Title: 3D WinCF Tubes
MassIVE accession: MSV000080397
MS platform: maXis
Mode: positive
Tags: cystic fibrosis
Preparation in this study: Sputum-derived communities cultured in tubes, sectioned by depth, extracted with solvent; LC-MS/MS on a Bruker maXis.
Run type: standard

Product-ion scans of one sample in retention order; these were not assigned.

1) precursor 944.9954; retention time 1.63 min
95.0861 : 999 | 175.0317 : 705 | 203.0265 : 734 | 297.2465 : 793 | 511.9690 : 632 | 516.0565 : 514 | 518.2716 : 661 | 578.7612 : 353 | 636.7918 : 646 | 680.6874 : 353 | 740.6500 : 661 | 745.7277 : 353 | 749.1623 : 426 | 760.7740 : 558 | 779.0470 : 808 | 785.8082 : 411 | 810.7042 : 646 | 813.3892 : 646 | 831.7465 : 411 | 854.8998 : 617 | 922.0187 : 514

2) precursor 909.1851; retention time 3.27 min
141.0065 : 149 | 279.0916 : 263 | 301.0727 : 541 | 302.0771 : 189 | 319.0772 : 134 | 323.0517 : 201 | 352.9988 : 98 | 355.0110 : 153 | 371.0216 : 144 | 373.0257 : 103 | 389.0318 : 127 | 391.0335 : 122 | 517.4756 : 127 | 518.0998 : 98 | 520.0789 : 113 | 538.0933 : 103 | 595.1224 : 412 | 596.1265 : 101 | 613.1302 : 999 | 614.1362 : 259 | 615.1239 : 199 | 617.0631 : 144 | 617.1174 : 122 | 631.0972 : 172 | 631.1517 : 518 | 632.1375 : 192 | 632.2268 : 168 | 633.1605 : 232 | 641.1031 : 163 | 653.1198 : 105 | 654.1544 : 125 | 678.0712 : 105 | 681.0818 : 129 | 728.1473 : 115 | 743.1083 : 132 | 873.0300 : 110

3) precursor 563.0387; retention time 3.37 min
92.0432 : 18 | 94.0614 : 19 | 108.0389 : 27 | 109.0420 : 25 | 136.9965 : 19 | 139.1501 : 16 | 140.0121 : 22 | 156.0080 : 103 | 158.0072 : 19 | 196.2187 : 20 | 232.0328 : 21 | 252.1196 : 17 | 271.0295 : 97 | 272.0392 : 16 | 272.7544 : 16 | 273.0252 : 47 | 277.0621 : 23 | 292.0226 : 20 | 293.0122 : 999 | 293.1378 : 23 | 294.0160 : 130 | 295.0096 : 99 | 308.9731 : 20 | 311.0304 : 53 | 312.0299 : 20 | 319.2582 : 18 | 326.9888 : 43 | 328.9814 : 20 | 336.0314 : 19 | 344.9966 : 67 | 346.9987 : 41 | 363.0118 : 34 | 364.0106 : 17 | 365.0033 : 17 | 432.9556 : 16 | 522.7886 : 26

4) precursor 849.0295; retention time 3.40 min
108.0377 : 93 | 156.0116 : 123 | 210.8040 : 136 | 271.0323 : 244 | 272.0328 : 100 | 281.0438 : 100 | 292.7026 : 134 | 293.0111 : 952 | 295.0125 : 138 | 301.0676 : 204 | 304.0782 : 95 | 307.1501 : 104 | 308.9871 : 999 | 309.9875 : 206 | 310.9908 : 282 | 314.9950 : 346 | 316.9929 : 95 | 404.0192 : 100 | 539.5424 : 104 | 579.0074 : 399 | 579.2141 : 110 | 580.9927 : 108 | 597.0152 : 314 | 599.0112 : 112 | 600.9978 : 93 | 617.4930 : 125 | 623.0179 : 110 | 654.9684 : 102 | 663.6043 : 125 | 725.9984 : 136 | 738.8934 : 125 | 765.9537 : 110 | 766.0417 : 102 | 807.9993 : 354 | 809.0190 : 93 | 809.1096 : 131

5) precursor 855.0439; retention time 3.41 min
252.8305 : 48 | 293.0091 : 170 | 293.0598 : 52 | 294.0229 : 77 | 295.0136 : 49 | 308.9878 : 109 | 309.9960 : 96 | 310.1360 : 76 | 311.0434 : 55 | 314.1361 : 63 | 314.8271 : 55 | 314.9941 : 999 | 315.9943 : 195 | 316.9972 : 200 | 326.9872 : 82 | 333.0031 : 70 | 334.9940 : 53 | 437.1851 : 57 | 513.9638 : 73 | 566.8964 : 52 | 576.1440 : 65 | 579.0217 : 88 | 585.2933 : 55 | 586.0293 : 116 | 604.9907 : 60 | 611.0096 : 69 | 619.0034 : 83 | 620.9952 : 48 | 622.9733 : 67 | 636.8676 : 50 | 658.9501 : 107 | 685.4988 : 61 | 695.0980 : 59 | 698.8135 : 56 | 763.9745 : 59 | 818.0054 : 74

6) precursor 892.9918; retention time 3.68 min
241.2615 : 75 | 285.0196 : 764 | 286.0257 : 186 | 287.0124 : 221 | 302.0261 : 78 | 307.0003 : 999 | 307.1048 : 88 | 309.0006 : 588 | 310.0005 : 87 | 328.9835 : 333 | 330.9966 : 80 | 436.7238 : 78 | 475.9686 : 95 | 478.9831 : 87 | 482.9939 : 103 | 483.9773 : 88 | 606.9921 : 226 | 607.9728 : 145 | 608.4916 : 75 | 608.9745 : 453 | 610.9882 : 107 | 611.2799 : 78 | 624.9904 : 393 | 625.9902 : 215 | 626.9835 : 460 | 627.9979 : 146 | 628.9854 : 123 | 630.9632 : 75 | 640.8618 : 90 | 646.3283 : 78 | 646.9765 : 188 | 647.0714 : 87 | 648.5538 : 97 | 648.9619 : 223 | 683.9955 : 140 | 790.9940 : 85

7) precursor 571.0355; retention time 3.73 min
80.9420 : 125 | 91.0494 : 129 | 108.0375 : 94 | 111.9993 : 129 | 155.9126 : 108 | 156.0083 : 822 | 157.0101 : 214 | 157.9988 : 108 | 215.0448 : 129 | 255.0512 : 75 | 285.0180 : 999 | 286.0225 : 177 | 287.0151 : 252 | 288.0047 : 79 | 289.0244 : 154 | 310.0207 : 85 | 310.7596 : 119 | 318.9816 : 148 | 319.9729 : 77 | 321.1652 : 112 | 330.9750 : 114 | 337.1077 : 154 | 343.0094 : 156 | 358.9963 : 104 | 362.9922 : 162 | 395.1031 : 75 | 404.3391 : 75 | 420.8730 : 87 | 434.9852 : 85 | 442.9273 : 77 | 470.9516 : 79 | 473.9415 : 77 | 486.9471 : 112 | 547.9463 : 106 | 558.1558 : 75 | 566.9392 : 121

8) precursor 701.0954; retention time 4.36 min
184.0691 : 43 | 240.9129 : 29 | 289.2847 : 21 | 295.0165 : 23 | 295.1122 : 18 | 311.0847 : 28 | 319.0314 : 22 | 325.0564 : 29 | 333.0611 : 436 | 333.1201 : 27 | 334.0714 : 35 | 335.0642 : 41 | 349.1480 : 19 | 349.7537 : 22 | 355.0439 : 999 | 356.0448 : 190 | 357.0372 : 86 | 358.0464 : 19 | 358.0779 : 38 | 373.0479 : 19 | 385.0496 : 86 | 386.0595 : 19 | 391.0163 : 28 | 393.1773 : 31 | 448.0038 : 23 | 524.5862 : 25 | 577.0608 : 22 | 656.3227 : 22 | 659.1011 : 76 | 662.0843 : 19 | 665.0649 : 34 | 671.0660 : 19 | 679.0609 : 23 | 682.0738 : 23 | 684.1080 : 28 | 687.1136 : 22

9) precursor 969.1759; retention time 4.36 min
311.0801 : 388 | 312.0913 : 426 | 313.0800 : 86 | 314.0854 : 92 | 333.0605 : 531 | 334.0722 : 139 | 336.0610 : 111 | 355.0420 : 545 | 355.0975 : 105 | 356.0435 : 111 | 370.0516 : 88 | 385.0458 : 97 | 386.0541 : 97 | 387.3810 : 100 | 465.0688 : 90 | 504.0644 : 133 | 505.0888 : 94 | 513.0677 : 127 | 513.5585 : 86 | 514.0813 : 103 | 526.2037 : 129 | 657.2499 : 100 | 659.0198 : 82 | 659.1022 : 999 | 659.2209 : 96 | 659.3206 : 82 | 660.1035 : 565 | 661.1083 : 332 | 662.1069 : 185 | 678.1154 : 171 | 679.1179 : 90 | 681.0745 : 117 | 681.1552 : 88 | 683.0842 : 111 | 698.0502 : 92 | 748.3475 : 113

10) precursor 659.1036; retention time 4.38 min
205.0768 : 132 | 259.0861 : 115 | 266.9228 : 130 | 290.1575 : 108 | 306.7776 : 72 | 311.0740 : 169 | 333.0627 : 267 | 334.0560 : 128 | 334.8085 : 82 | 347.1079 : 115 | 349.0367 : 999 | 349.1107 : 93 | 349.1441 : 113 | 350.0455 : 72 | 351.0287 : 267 | 351.1746 : 82 | 351.2235 : 95 | 351.2608 : 78 | 353.0387 : 104 | 355.0503 : 126 | 367.0381 : 97 | 385.0456 : 245 | 395.0319 : 97 | 438.9034 : 113 | 441.9529 : 76 | 455.2357 : 78 | 484.9619 : 85 | 504.9643 : 80 | 507.6517 : 119 | 513.5629 : 95 | 523.0255 : 72 | 523.1437 : 80 | 552.9316 : 76 | 563.1306 : 93 | 588.9009 : 95 | 609.2569 : 141

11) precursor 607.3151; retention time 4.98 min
117.0623 : 91 | 125.0311 : 96 | 140.9003 : 71 | 155.0820 : 69 | 158.9729 : 129 | 162.0454 : 67 | 178.0746 : 89 | 192.8832 : 84 | 205.0966 : 78 | 227.2793 : 78 | 233.1294 : 185 | 233.1849 : 114 | 234.1451 : 102 | 242.8789 : 78 | 277.7475 : 136 | 278.1884 : 999 | 279.1956 : 269 | 280.1975 : 114 | 295.9798 : 85 | 310.9626 : 138 | 313.9316 : 122 | 322.0490 : 116 | 341.0312 : 74 | 341.8172 : 89 | 345.0184 : 76 | 359.9796 : 80 | 362.0310 : 78 | 374.0003 : 82 | 379.8548 : 76 | 397.0055 : 98 | 428.0641 : 118 | 430.0982 : 69 | 444.0278 : 84 | 505.1285 : 74 | 524.8679 : 69 | 547.9969 : 78

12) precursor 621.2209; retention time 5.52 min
202.8709 : 83 | 216.9232 : 108 | 270.0954 : 106 | 273.1849 : 98 | 277.9664 : 79 | 279.1873 : 87 | 281.1371 : 96 | 292.0670 : 118 | 307.2686 : 75 | 322.1023 : 999 | 322.2018 : 145 | 323.1095 : 279 | 323.1631 : 140 | 324.1126 : 87 | 328.2610 : 65 | 332.9343 : 69 | 334.9649 : 110 | 335.1105 : 94 | 358.9510 : 94 | 364.1329 : 88 | 372.9441 : 77 | 376.0832 : 69 | 420.9055 : 114 | 429.3073 : 67 | 436.8402 : 90 | 439.0408 : 124 | 441.8526 : 81 | 454.1337 : 77 | 459.1460 : 77 | 473.9889 : 79 | 475.0498 : 100 | 493.1295 : 85 | 498.2100 : 77 | 499.0756 : 73 | 504.9323 : 134 | 506.0093 : 85

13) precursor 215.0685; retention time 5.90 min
53.9754 : 180 | 84.9558 : 298 | 102.9983 : 210 | 151.8611 : 202 | 154.0615 : 197 | 156.0839 : 267 | 161.0779 : 219 | 172.0858 : 219 | 172.1223 : 250 | 173.0807 : 153 | 174.1101 : 250 | 175.0925 : 320 | 175.1161 : 149 | 183.1022 : 272 | 184.1094 : 999 | 185.1143 : 166 | 194.0890 : 254 | 201.0489 : 250 | 203.8291 : 215 | 212.1051 : 841 | 213.1155 : 311

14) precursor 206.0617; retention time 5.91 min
91.0456 : 166 | 128.0591 : 77 | 129.0305 : 108 | 129.0599 : 136 | 150.0927 : 154 | 153.0687 : 240 | 155.0748 : 179 | 156.0790 : 157 | 165.1169 : 160 | 168.0805 : 130 | 182.0895 : 157 | 183.0968 : 136 | 184.1103 : 999 | 184.1905 : 74 | 185.1127 : 176 | 186.1218 : 197

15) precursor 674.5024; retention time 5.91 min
60.0482 : 124 | 117.0796 : 124 | 117.0947 : 105 | 155.1367 : 139 | 157.1165 : 122 | 180.1446 : 103 | 220.0202 : 110 | 237.9723 : 127 | 268.0957 : 999 | 269.0987 : 115 | 270.1005 : 120 | 286.1037 : 229 | 314.1349 : 653 | 315.1443 : 175 | 323.0097 : 98 | 336.1181 : 421 | 336.1667 : 139 | 337.1265 : 117 | 346.2975 : 98 | 346.7305 : 103 | 363.0491 : 158 | 388.0621 : 110 | 398.1118 : 127 | 408.0650 : 110 | 433.1258 : 110 | 471.1372 : 136 | 479.0139 : 108 | 484.8834 : 110 | 529.2450 : 98 | 531.0667 : 115 | 558.0995 : 98 | 560.0125 : 100 | 571.1121 : 105 | 584.8129 : 167 | 609.1542 : 112 | 636.3765 : 110

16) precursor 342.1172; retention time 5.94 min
88.0806 : 60 | 116.0472 : 86 | 146.1876 : 80 | 163.9159 : 59 | 174.0602 : 63 | 180.8121 : 64 | 209.1247 : 62 | 212.0411 : 67 | 212.0845 : 68 | 212.1135 : 57 | 240.0928 : 91 | 241.1145 : 59 | 258.0787 : 132 | 268.0947 : 999 | 269.0991 : 244 | 276.0889 : 55 | 280.0816 : 65 | 286.1043 : 65 | 287.1147 : 54 | 305.0801 : 118 | 310.0753 : 62 | 314.0864 : 249 | 315.1023 : 57 | 316.0845 : 64 | 319.0945 : 83 | 328.0997 : 138 | 329.1126 : 76 | 333.1178 : 58 | 335.1069 : 62 | 342.1171 : 142

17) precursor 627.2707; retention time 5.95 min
76.9973 : 28 | 128.9921 : 34 | 134.8805 : 45 | 135.8334 : 35 | 148.0804 : 29 | 165.1424 : 33 | 200.9643 : 33 | 209.0816 : 31 | 216.7973 : 42 | 218.7628 : 33 | 242.1238 : 35 | 267.2314 : 28 | 267.9956 : 30 | 268.0444 : 29 | 268.0951 : 999 | 269.1007 : 313 | 270.0966 : 47 | 282.2782 : 29 | 285.0918 : 45 | 285.1410 : 42 | 286.1108 : 38 | 286.1690 : 51 | 287.1109 : 55 | 296.2674 : 35 | 313.1304 : 572 | 314.1365 : 240 | 315.0423 : 30 | 315.1428 : 92 | 336.1259 : 66 | 369.0999 : 26 | 414.1063 : 26 | 429.1344 : 28 | 448.0251 : 33 | 484.1131 : 25 | 501.1917 : 27 | 531.2589 : 42

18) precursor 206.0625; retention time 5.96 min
82.9702 : 463 | 95.0377 : 278 | 121.0731 : 649 | 123.0916 : 340 | 132.0695 : 330 | 141.0657 : 525 | 148.0877 : 268 | 150.1267 : 505 | 165.1118 : 536 | 184.1123 : 999 | 185.1116 : 330 | 188.1040 : 381 | 192.9386 : 391

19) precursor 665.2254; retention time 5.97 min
81.9412 : 49 | 182.2155 : 38 | 184.1419 : 29 | 190.0420 : 49 | 220.9706 : 36 | 248.1680 : 25 | 292.8898 : 30 | 308.0777 : 26 | 308.1021 : 44 | 314.1398 : 39 | 315.1130 : 44 | 336.1182 : 290 | 337.1176 : 38 | 349.4080 : 36 | 350.8922 : 33 | 352.0955 : 999 | 352.1736 : 38 | 353.0976 : 115 | 354.0926 : 195 | 354.1317 : 28 | 356.8977 : 29 | 361.9401 : 30 | 369.3139 : 49 | 390.0970 : 27 | 391.0949 : 36 | 392.9526 : 35 | 428.9204 : 30 | 452.0351 : 26 | 453.0500 : 32 | 465.0258 : 27 | 468.0786 : 28 | 529.9860 : 38 | 565.1940 : 40 | 603.1686 : 32 | 608.3156 : 37 | 637.0485 : 51

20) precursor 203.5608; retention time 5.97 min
103.0528 : 815 | 123.1225 : 517 | 145.0612 : 609 | 150.0829 : 494 | 152.1478 : 368 | 156.1783 : 517 | 167.0896 : 609 | 174.9346 : 666 | 183.0994 : 723 | 184.1092 : 999 | 184.1311 : 735 | 185.8236 : 655

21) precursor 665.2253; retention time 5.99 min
138.0480 : 108 | 244.9343 : 141 | 293.9010 : 148 | 295.0437 : 125 | 306.8333 : 118 | 306.9517 : 106 | 314.1397 : 113 | 318.8540 : 151 | 335.9042 : 158 | 336.1214 : 504 | 337.1208 : 141 | 337.1284 : 90 | 350.0287 : 113 | 352.0930 : 999 | 353.0917 : 130 | 353.1373 : 111 | 354.0972 : 198 | 355.0075 : 108 | 390.1048 : 99 | 391.2914 : 104 | 405.9314 : 104 | 416.0908 : 134 | 433.0511 : 92 | 449.9327 : 87 | 464.3230 : 106 | 488.9932 : 108 | 495.2639 : 90 | 499.0312 : 122 | 500.0175 : 101 | 523.4955 : 118 | 534.9903 : 90 | 564.0367 : 97 | 587.0934 : 94 | 589.8902 : 158 | 607.2665 : 146 | 626.3418 : 99

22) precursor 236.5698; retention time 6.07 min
97.9414 : 655 | 97.9827 : 606 | 108.0563 : 688 | 159.0006 : 884 | 160.0752 : 704 | 163.0593 : 999 | 177.0151 : 868 | 177.0469 : 508 | 184.1094 : 540 | 191.9623 : 655 | 201.9235 : 720 | 210.2185 : 475 | 212.1047 : 688 | 214.2205 : 573

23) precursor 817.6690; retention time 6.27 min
86.0956 : 108 | 164.0075 : 98 | 183.9126 : 80 | 184.0698 : 999 | 185.0736 : 96 | 189.0731 : 116 | 244.0888 : 92 | 333.2100 : 86 | 350.9739 : 114 | 351.2458 : 78 | 354.9213 : 94 | 412.2153 : 84 | 469.0810 : 82 | 475.0497 : 94 | 481.0344 : 104 | 502.7414 : 80 | 524.9229 : 86 | 528.1295 : 106 | 534.2089 : 114 | 574.2799 : 80 | 577.2610 : 84 | 583.9667 : 82 | 586.9681 : 84 | 590.9189 : 80 | 595.1255 : 108 | 598.9839 : 123 | 633.8212 : 88 | 634.5571 : 114 | 638.1525 : 84 | 662.1663 : 86 | 664.0346 : 84 | 676.6333 : 88 | 729.9726 : 112 | 754.6027 : 88 | 800.7010 : 98 | 817.6758 : 116

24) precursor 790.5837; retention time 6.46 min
49.9446 : 92 | 104.1068 : 150 | 117.0896 : 235 | 157.9745 : 170 | 168.9267 : 98 | 175.1326 : 221 | 175.1555 : 127 | 177.0496 : 89 | 184.0717 : 999 | 185.0776 : 148 | 185.1061 : 125 | 186.0733 : 141 | 233.1792 : 105 | 236.1938 : 118 | 291.2218 : 89 | 339.2962 : 114 | 353.1522 : 96 | 353.2867 : 112 | 356.0720 : 103 | 406.8811 : 110 | 431.9721 : 118 | 446.9314 : 89 | 460.9453 : 116 | 482.0203 : 136 | 488.3253 : 105 | 502.9510 : 127 | 506.8011 : 98 | 509.3910 : 101 | 513.0945 : 89 | 605.5498 : 215 | 606.5445 : 118 | 639.0818 : 92 | 680.0659 : 103 | 690.0500 : 105 | 774.5822 : 98 | 788.6235 : 125

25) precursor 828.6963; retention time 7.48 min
98.9791 : 45 | 115.9489 : 50 | 140.0736 : 47 | 146.9772 : 53 | 162.0483 : 42 | 184.0708 : 999 | 185.0783 : 102 | 186.0753 : 53 | 211.1912 : 66 | 221.1422 : 45 | 240.2348 : 40 | 252.2812 : 52 | 253.0648 : 58 | 264.2681 : 137 | 292.2985 : 44 | 325.0137 : 68 | 329.9960 : 68 | 340.0231 : 39 | 369.1538 : 49 | 437.9300 : 40 | 448.7832 : 58 | 476.0995 : 46 | 494.3580 : 46 | 502.6975 : 53 | 517.0425 : 46 | 552.4976 : 41 | 595.9316 : 45 | 603.5452 : 45 | 618.6317 : 43 | 630.6227 : 93 | 631.6256 : 50 | 687.6261 : 138 | 689.6455 : 71 | 745.1974 : 56 | 776.8531 : 44 | 784.0111 : 40

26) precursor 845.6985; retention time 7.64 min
78.0353 : 119 | 105.0644 : 143 | 126.0982 : 157 | 140.0640 : 137 | 146.9770 : 115 | 166.1556 : 130 | 168.0391 : 157 | 184.0708 : 999 | 184.1014 : 157 | 191.9926 : 121 | 204.0817 : 170 | 207.9937 : 123 | 213.0148 : 117 | 215.1818 : 115 | 260.0565 : 112 | 283.0235 : 117 | 339.2900 : 112 | 351.2496 : 152 | 527.6180 : 115 | 579.2640 : 110 | 595.1790 : 108 | 599.4980 : 119 | 600.7056 : 110 | 616.6005 : 123 | 634.7125 : 123 | 655.8998 : 110 | 656.5822 : 110 | 661.6122 : 199 | 662.6232 : 216 | 664.7418 : 148 | 701.6241 : 104 | 762.4700 : 123 | 782.5587 : 110 | 809.0062 : 115 | 843.5439 : 112 | 845.6960 : 132

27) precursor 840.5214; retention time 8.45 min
95.9273 : 81 | 138.9697 : 78 | 144.1349 : 88 | 146.9797 : 160 | 151.1393 : 95 | 184.0706 : 999 | 185.0746 : 141 | 186.0718 : 94 | 204.0815 : 75 | 282.9999 : 81 | 298.8973 : 91 | 313.2699 : 85 | 329.0753 : 90 | 425.3746 : 88 | 504.3381 : 81 | 512.1986 : 81 | 550.4941 : 85 | 566.2338 : 75 | 573.4797 : 75 | 577.5126 : 392 | 578.5214 : 166 | 579.5341 : 107 | 599.5157 : 85 | 644.4244 : 90 | 655.5704 : 126 | 721.4954 : 110 | 756.5421 : 79 | 779.6633 : 88 | 780.5710 : 97 | 781.5892 : 92 | 782.5644 : 361 | 782.6668 : 90 | 783.5661 : 164 | 796.0333 : 79 | 836.6442 : 78 | 838.5427 : 87

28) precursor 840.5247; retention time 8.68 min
104.0987 : 91 | 109.1024 : 101 | 115.1111 : 105 | 125.0001 : 115 | 127.1429 : 96 | 146.9731 : 120 | 157.0988 : 91 | 184.0716 : 999 | 204.0804 : 93 | 205.0854 : 110 | 225.2551 : 91 | 246.0836 : 91 | 257.9930 : 103 | 298.0973 : 100 | 305.9912 : 91 | 306.2277 : 112 | 362.1972 : 108 | 397.1682 : 103 | 409.2182 : 130 | 577.5142 : 226 | 578.5176 : 223 | 599.5078 : 125 | 601.5416 : 96 | 603.5347 : 96 | 655.5640 : 140 | 655.6352 : 132 | 657.5884 : 101 | 723.4963 : 177 | 756.5589 : 118 | 780.5299 : 135 | 780.5806 : 159 | 782.5692 : 301 | 783.5677 : 301 | 784.5704 : 122 | 785.5751 : 107 | 837.6741 : 145

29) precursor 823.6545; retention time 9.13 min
101.1005 : 90 | 111.9509 : 85 | 120.9637 : 111 | 135.1138 : 85 | 147.1167 : 85 | 184.0715 : 999 | 185.0757 : 159 | 186.0810 : 105 | 204.0703 : 88 | 206.0886 : 85 | 273.9904 : 81 | 282.2848 : 97 | 296.3083 : 115 | 303.9845 : 81 | 366.1460 : 118 | 445.2896 : 90 | 498.3341 : 85 | 502.9642 : 73 | 525.3236 : 78 | 538.5316 : 96 | 551.5092 : 90 | 599.5074 : 78 | 630.6138 : 127 | 682.5822 : 73 | 694.4901 : 75 | 695.4858 : 81 | 698.4876 : 87 | 735.5578 : 84 | 737.4730 : 73 | 756.5528 : 120 | 764.6888 : 85 | 766.5784 : 88 | 787.5761 : 76 | 821.5453 : 75 | 821.6080 : 117 | 821.6935 : 124

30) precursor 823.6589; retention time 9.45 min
86.0918 : 83 | 89.0572 : 111 | 100.0160 : 73 | 104.1007 : 100 | 120.9592 : 78 | 137.1315 : 78 | 164.1297 : 68 | 184.0702 : 999 | 185.0678 : 180 | 205.1023 : 68 | 209.9821 : 88 | 264.2675 : 170 | 267.0655 : 88 | 297.1006 : 130 | 298.0971 : 68 | 332.2525 : 68 | 340.3524 : 73 | 350.2024 : 91 | 377.2867 : 70 | 383.1900 : 74 | 470.3474 : 90 | 575.4932 : 71 | 599.1715 : 70 | 628.6169 : 71 | 630.6271 : 160 | 678.4077 : 70 | 695.5328 : 70 | 728.5336 : 76 | 756.5477 : 95 | 763.5967 : 97 | 764.6003 : 85 | 767.5679 : 95 | 783.5867 : 73 | 819.6782 : 100 | 820.6907 : 114 | 823.6639 : 118

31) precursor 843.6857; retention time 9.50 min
78.0404 : 56 | 120.9613 : 71 | 146.9864 : 49 | 184.0701 : 999 | 185.0715 : 144 | 235.0919 : 56 | 235.8423 : 55 | 264.2637 : 86 | 265.2622 : 50 | 267.1465 : 57 | 279.0847 : 148 | 292.2909 : 54 | 297.0943 : 234 | 298.1064 : 114 | 316.1083 : 51 | 325.2924 : 53 | 390.1906 : 53 | 427.2384 : 53 | 525.2457 : 55 | 579.5263 : 60 | 603.5367 : 83 | 605.5641 : 71 | 654.5556 : 78 | 659.7379 : 50 | 660.0085 : 52 | 661.6053 : 67 | 662.6157 : 84 | 666.6487 : 51 | 724.4922 : 51 | 725.5530 : 95 | 750.6045 : 55 | 782.5635 : 58 | 783.5701 : 123 | 786.5993 : 105 | 840.6813 : 75 | 843.6882 : 103

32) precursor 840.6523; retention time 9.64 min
97.0953 : 61 | 146.9716 : 58 | 178.9830 : 64 | 184.0713 : 999 | 185.0772 : 61 | 207.9951 : 55 | 233.0786 : 52 | 234.0844 : 58 | 238.1745 : 56 | 243.9211 : 51 | 265.2700 : 50 | 279.0839 : 149 | 279.1209 : 55 | 280.0911 : 49 | 297.0949 : 482 | 298.1012 : 88 | 299.0968 : 88 | 322.0135 : 70 | 350.2741 : 51 | 409.2218 : 70 | 577.5200 : 71 | 579.5292 : 55 | 631.7661 : 55 | 633.7261 : 53 | 652.4850 : 68 | 656.5738 : 59 | 661.4656 : 50 | 700.5960 : 51 | 723.4814 : 67 | 780.5544 : 112 | 782.5712 : 108 | 783.5692 : 79 | 836.6339 : 54 | 837.5966 : 55 | 837.6489 : 60 | 837.6994 : 59

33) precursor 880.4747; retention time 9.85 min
102.0602 : 166 | 104.1088 : 228 | 116.0772 : 130 | 175.1502 : 161 | 184.0745 : 143 | 205.0910 : 132 | 268.0039 : 272 | 283.0201 : 218 | 283.9916 : 252 | 284.0161 : 158 | 286.0748 : 234 | 297.0891 : 161 | 305.9788 : 999 | 306.9816 : 218 | 307.0805 : 252 | 311.2573 : 184 | 363.1549 : 140 | 467.3620 : 166 | 496.3304 : 140 | 523.1254 : 171 | 575.5021 : 140 | 576.5046 : 145 | 601.2269 : 135 | 601.5145 : 140 | 604.5393 : 314 | 605.5567 : 231 | 676.6539 : 132 | 732.3806 : 161 | 750.5156 : 143 | 757.5378 : 156 | 764.3976 : 150 | 774.3221 : 164 | 862.5896 : 130 | 877.5058 : 143 | 878.5778 : 132 | 880.4827 : 503

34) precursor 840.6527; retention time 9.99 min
93.0673 : 96 | 146.9766 : 103 | 149.0204 : 100 | 184.0703 : 999 | 184.1094 : 114 | 186.0674 : 89 | 219.7517 : 100 | 279.0821 : 650 | 280.0854 : 145 | 281.0937 : 93 | 283.2809 : 90 | 297.0948 : 412 | 298.1090 : 89 | 299.0967 : 115 | 305.9820 : 92 | 315.1155 : 98 | 409.2196 : 237 | 493.1601 : 96 | 547.1736 : 103 | 576.5016 : 123 | 597.4845 : 89 | 598.5051 : 93 | 628.5223 : 93 | 630.6620 : 103 | 643.6351 : 89 | 662.6622 : 92 | 724.4938 : 118 | 780.5440 : 243 | 780.7071 : 117 | 781.5397 : 168 | 783.5580 : 132 | 802.4397 : 93 | 836.6577 : 162 | 837.6533 : 159 | 838.5142 : 103 | 838.6569 : 93

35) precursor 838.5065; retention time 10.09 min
67.0310 : 144 | 86.0919 : 274 | 87.0352 : 165 | 101.0665 : 137 | 125.1267 : 126 | 146.9753 : 261 | 177.8333 : 158 | 184.0714 : 828 | 191.9567 : 171 | 207.9964 : 155 | 215.0679 : 126 | 238.7762 : 144 | 252.0945 : 142 | 261.7581 : 155 | 279.0861 : 487 | 297.0954 : 999 | 297.1506 : 151 | 321.2719 : 126 | 409.1737 : 133 | 409.2213 : 242 | 427.2281 : 128 | 443.2491 : 155 | 577.5174 : 137 | 649.6121 : 140 | 651.4741 : 155 | 709.5000 : 155 | 721.4757 : 171 | 776.5706 : 213 | 779.5412 : 128 | 780.5506 : 304 | 782.5522 : 135 | 834.6751 : 144 | 835.5902 : 137 | 835.6468 : 151 | 836.6569 : 295 | 836.8441 : 158

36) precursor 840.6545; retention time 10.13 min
125.0027 : 154 | 146.9751 : 200 | 184.0690 : 699 | 196.1769 : 127 | 207.9943 : 184 | 221.1476 : 127 | 261.0991 : 129 | 264.0883 : 148 | 279.0851 : 346 | 280.0877 : 127 | 281.0902 : 190 | 297.0951 : 999 | 338.9089 : 142 | 409.2209 : 313 | 410.2130 : 225 | 521.3513 : 162 | 527.1609 : 133 | 551.5203 : 136 | 575.5043 : 123 | 597.4870 : 168 | 655.5878 : 135 | 656.5873 : 135 | 682.4415 : 131 | 721.4874 : 146 | 723.4897 : 194 | 724.4774 : 172 | 750.4795 : 125 | 778.5975 : 247 | 780.5569 : 249 | 781.5514 : 192 | 782.5504 : 297 | 785.5909 : 144 | 836.6516 : 152 | 837.6705 : 222 | 838.6222 : 146 | 840.6560 : 182

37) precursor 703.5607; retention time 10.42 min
111.1133 : 132 | 135.1138 : 95 | 156.0144 : 153 | 176.9703 : 108 | 184.0697 : 999 | 186.1272 : 181 | 187.0830 : 114 | 207.9449 : 119 | 245.2237 : 106 | 266.2542 : 108 | 279.2672 : 104 | 280.2912 : 106 | 294.2726 : 97 | 338.2816 : 134 | 340.2940 : 95 | 341.2922 : 142 | 357.6830 : 106 | 362.2465 : 121 | 364.2570 : 175 | 369.3330 : 119 | 411.3562 : 117 | 450.2997 : 117 | 461.4662 : 136 | 478.3179 : 134 | 489.3274 : 95 | 557.5688 : 119 | 559.4950 : 108 | 562.5224 : 101 | 563.5000 : 132 | 563.5695 : 108 | 563.9424 : 117 | 564.5043 : 104 | 605.5468 : 166 | 643.5773 : 104 | 686.5855 : 106 | 700.4542 : 153

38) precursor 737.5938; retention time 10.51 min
91.0474 : 108 | 101.0724 : 129 | 124.9977 : 123 | 163.0727 : 155 | 163.0896 : 144 | 164.0027 : 223 | 176.0589 : 98 | 181.0468 : 134 | 182.0248 : 100 | 184.0692 : 999 | 185.0742 : 114 | 209.0788 : 310 | 218.9214 : 100 | 225.0729 : 121 | 235.0579 : 227 | 239.0648 : 155 | 253.0698 : 793 | 253.1243 : 132 | 254.0764 : 185 | 271.0754 : 117 | 314.2839 : 110 | 330.2878 : 98 | 361.2668 : 104 | 411.3880 : 125 | 460.4200 : 108 | 489.2609 : 127 | 500.2704 : 119 | 542.0197 : 108 | 587.4637 : 104 | 619.5270 : 112 | 650.6255 : 114 | 682.4623 : 129 | 697.4570 : 112 | 734.5948 : 102 | 735.5021 : 117 | 735.5646 : 125

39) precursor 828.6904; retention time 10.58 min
85.8984 : 76 | 122.0243 : 90 | 127.0353 : 96 | 146.9916 : 100 | 184.0712 : 999 | 197.1306 : 89 | 206.1002 : 82 | 211.1073 : 90 | 214.1305 : 100 | 221.0829 : 76 | 228.0774 : 86 | 235.0710 : 79 | 239.0959 : 157 | 260.2041 : 75 | 265.2624 : 134 | 282.2783 : 100 | 355.0681 : 148 | 430.1028 : 75 | 433.1548 : 79 | 457.2740 : 75 | 465.2017 : 83 | 504.1065 : 133 | 507.3564 : 78 | 552.9927 : 78 | 610.4587 : 83 | 618.6202 : 82 | 631.6183 : 141 | 645.0156 : 81 | 646.6371 : 75 | 689.6379 : 78 | 759.5911 : 107 | 763.5081 : 106 | 767.5891 : 75 | 772.5536 : 76 | 811.6927 : 97 | 826.6496 : 78

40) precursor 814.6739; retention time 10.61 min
79.0501 : 59 | 81.0618 : 47 | 87.0428 : 58 | 88.0415 : 49 | 119.0951 : 53 | 124.9957 : 51 | 135.1139 : 49 | 145.0841 : 48 | 146.9767 : 62 | 184.0016 : 74 | 184.0723 : 999 | 185.0750 : 71 | 186.0721 : 71 | 207.0945 : 50 | 207.9957 : 114 | 247.2451 : 48 | 252.3030 : 48 | 253.0741 : 48 | 258.1559 : 62 | 262.2699 : 56 | 264.2674 : 117 | 265.2732 : 99 | 293.2063 : 51 | 519.4540 : 55 | 605.5436 : 59 | 616.6035 : 64 | 618.6107 : 49 | 633.5863 : 68 | 634.6024 : 49 | 673.6111 : 53 | 697.4693 : 69 | 751.5295 : 62 | 752.5141 : 86 | 796.6680 : 81 | 811.5958 : 96 | 812.5200 : 69
